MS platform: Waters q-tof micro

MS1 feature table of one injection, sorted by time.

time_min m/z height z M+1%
7.39 686.427 4.9e2 - -
7.39 891.656 6.0e2 - -
7.39 766.704 5.3e2 - -
7.40 745.631 8.6e2 - -
7.40 761.609 8.3e2 - -
7.40 181.035 6.8e2 - -
7.40 761.599 1.0e3 - -
7.40 709.516 9.9e2 - -
7.40 934.883 9.7e2 - -
7.40 740.683 8.6e2 - -
7.40 965.710 8.0e2 - -
7.40 686.443 7.1e2 - -
7.40 360.327 6.3e2 - -
7.40 966.693 4.8e2 - -
7.41 179.035 1.1e3 - -
7.41 186.224 1.1e3 - -
7.41 139.123 7.3e2 - -
7.41 332.331 4.7e2 - -
7.41 1073.331 5.0e2 - -
7.41 793.701 4.8e2 - -
7.41 813.655 8.6e2 - -
7.42 219.177 6.1e2 - -
7.42 737.551 5.3e2 - -
7.42 350.257 4.6e2 - -
7.44 787.617 1.2e3 - -
7.44 363.311 5.9e2 - -
7.44 430.911 5.6e2 - -
7.44 703.405 5.0e2 - -
7.44 377.325 4.8e2 - -
7.44 766.711 6.7e2 - -
7.44 482.406 5.2e2 - -
7.44 120.983 4.9e2 - -
7.44 787.626 1.2e3 - -
7.44 1070.364 5.4e2 - -
7.45 135.082 6.5e2 - -
7.45 279.094 7.9e2 - -
7.45 702.410 6.3e2 - -
7.45 723.512 6.1e2 - -
7.46 665.456 8.5e2 - -
7.46 512.413 6.3e2 - -
7.46 937.796 5.0e2 1 83
7.46 350.252 4.5e2 - -
7.46 283.176 7.4e2 - -
7.46 89.061 7.0e2 - -
7.46 269.966 6.4e2 - -
7.46 164.141 6.1e2 - -
7.46 220.936 6.0e2 - -
7.47 217.105 6.4e2 - -
7.47 728.678 5.8e2 - -
7.47 918.748 5.1e2 - -
7.47 685.438 1.1e3 - -
7.47 793.713 8.0e2 - -
7.47 556.443 5.6e2 - -
7.47 179.036 1.2e3 - -
7.47 891.671 8.9e2 - -
7.47 902.754 7.4e2 - -
7.47 702.421 5.3e2 - -
7.47 818.720 5.2e2 - -
7.48 892.677 8.7e2 - -
7.48 301.137 1.2e3 - -
7.48 797.663 9.6e2 - -
7.48 744.659 5.3e2 - -
7.49 792.711 1.0e3 - -
7.49 393.299 7.1e2 - -
7.49 686.432 6.0e2 - -
7.49 267.967 5.6e2 - -
7.49 139.123 5.2e2 - -
7.49 195.124 1.2e3 - -
7.49 413.261 6.4e2 - -
7.49 120.984 4.8e2 - -
7.49 972.815 4.8e2 - -
7.49 814.630 4.6e2 - -
7.49 993.743 9.0e2 - -
7.49 181.035 6.5e2 - -
7.50 993.725 7.4e2 - -
7.50 421.360 7.2e2 - -
7.50 759.641 5.3e2 - -
7.50 220.937 7.5e2 - -
7.50 135.085 6.6e2 - -
7.50 754.696 6.2e2 1 52
7.50 167.156 6.0e2 - -
7.50 736.533 4.9e2 - -
7.50 242.928 6.6e2 - -
7.50 905.703 5.0e2 - -
7.51 570.462 7.2e2 - -
7.51 840.660 6.9e2 - -
7.51 775.614 6.2e2 - -
7.51 967.712 1.0e3 1 73
7.51 111.091 5.3e2 - -
7.51 468.390 5.1e2 - -
7.51 120.982 5.1e2 - -
7.51 840.643 5.1e2 - -
7.52 707.493 8.5e2 - -
7.52 839.653 8.3e2 - -
7.52 946.780 5.6e2 - -
7.52 803.655 5.4e2 - -
7.52 482.403 5.2e2 - -
7.52 994.747 5.0e2 - -
7.52 102.139 4.9e2 - -
7.52 102.092 4.8e2 - -
7.52 801.642 1.0e3 - -
7.52 151.096 8.5e2 - -
7.52 951.757 6.9e2 - -
7.52 968.705 5.5e2 - -
7.52 100.112 5.1e2 - -
7.52 919.711 4.9e2 - -
7.52 144.982 9.0e2 - -
7.52 823.680 8.5e2 - -
7.52 702.409 7.2e2 - -
7.52 723.517 6.7e2 - -
7.52 84.960 5.6e2 - -
7.52 327.203 5.0e2 - -
7.52 129.055 4.5e2 - -
7.52 421.353 4.5e2 - -
7.53 371.322 5.9e2 - -
7.53 786.670 7.8e2 - -
7.53 283.172 5.9e2 - -
7.53 496.428 5.8e2 - -
7.53 223.167 5.0e2 - -
7.54 243.212 7.0e2 - -
7.54 608.490 4.5e2 - -
7.54 133.086 9.4e2 - -
7.54 781.713 8.9e2 - -
7.54 802.641 7.0e2 - -
7.54 818.717 6.9e2 - -
7.54 236.164 4.8e2 - -
7.54 482.409 6.7e2 - -
7.54 920.767 6.7e2 - -
7.55 759.645 7.4e2 - -
7.55 179.039 6.2e2 - -
7.55 512.424 4.7e2 - -
7.55 217.198 4.8e2 - -
7.55 812.682 7.2e2 - -
7.55 133.067 5.4e2 - -
7.55 360.325 5.3e2 - -
7.55 688.519 5.0e2 - -
7.55 332.328 4.8e2 - -
7.55 707.481 4.5e2 - -
7.56 125.986 6.2e2 - -
7.56 129.055 5.0e2 - -
7.56 827.656 4.8e2 - -
7.56 703.614 8.6e2 - -
7.56 736.537 5.4e2 - -
7.56 162.139 5.0e2 - -
7.56 326.382 9.9e2 - -
7.56 383.350 9.4e2 - -
7.56 239.146 9.2e2 - -
7.56 698.657 9.2e2 - -
7.56 686.433 4.6e2 - -
7.57 362.926 7.3e2 - -
7.57 384.354 4.7e2 - -
7.57 708.712 1.2e3 - -
7.57 754.699 1.2e3 1 53
7.57 339.342 8.4e2 - -
7.57 722.509 8.2e2 - -
7.58 785.646 4.8e2 - -
7.58 898.768 7.2e2 - -
7.58 151.101 6.0e2 - -
7.58 350.253 5.0e2 - -
7.59 430.912 7.3e2 - -
7.59 752.738 6.9e2 - -
7.59 288.924 1.2e3 - -
7.59 570.461 5.5e2 - -
7.59 304.299 5.2e2 - -
7.59 556.440 5.1e2 - -
7.59 179.035 1.2e3 - -
7.59 665.462 1.0e3 - -
7.59 785.671 6.7e2 - -
7.59 261.133 5.2e2 - -
7.59 283.171 4.9e2 - -
7.61 1164.028 9.3e2 - -
7.61 1144.366 9.1e2 1 96
7.61 632.536 6.1e2 - -
7.61 145.102 5.2e2 - -
7.62 69.070 1.1e3 - -
7.62 249.255 9.7e2 - -
7.62 327.304 9.5e2 - -
7.62 255.212 8.2e2 - -
7.62 471.439 7.6e2 - -
7.62 139.148 6.8e2 - -
7.62 275.273 9.4e2 - -
7.62 173.132 9.1e2 - -
7.62 180.184 8.2e2 - -
7.62 940.864 7.7e2 - -
7.62 665.476 6.4e2 - -
7.62 526.428 6.3e2 - -
7.62 1177.989 6.1e2 - -
7.63 95.092 1.2e3 - -
7.63 1143.365 1.1e3 - -
7.63 1159.096 1.1e3 - -
7.63 327.308 6.5e2 - -
7.63 367.336 6.1e2 - -
7.63 255.210 6.1e2 - -
7.63 206.197 9.8e2 - -
7.63 387.375 7.6e2 - -
7.63 180.180 7.3e2 - -
7.63 1178.010 7.1e2 - -
7.63 1142.359 6.7e2 - -
7.64 122.104 6.7e2 - -
7.64 811.675 5.4e2 - -
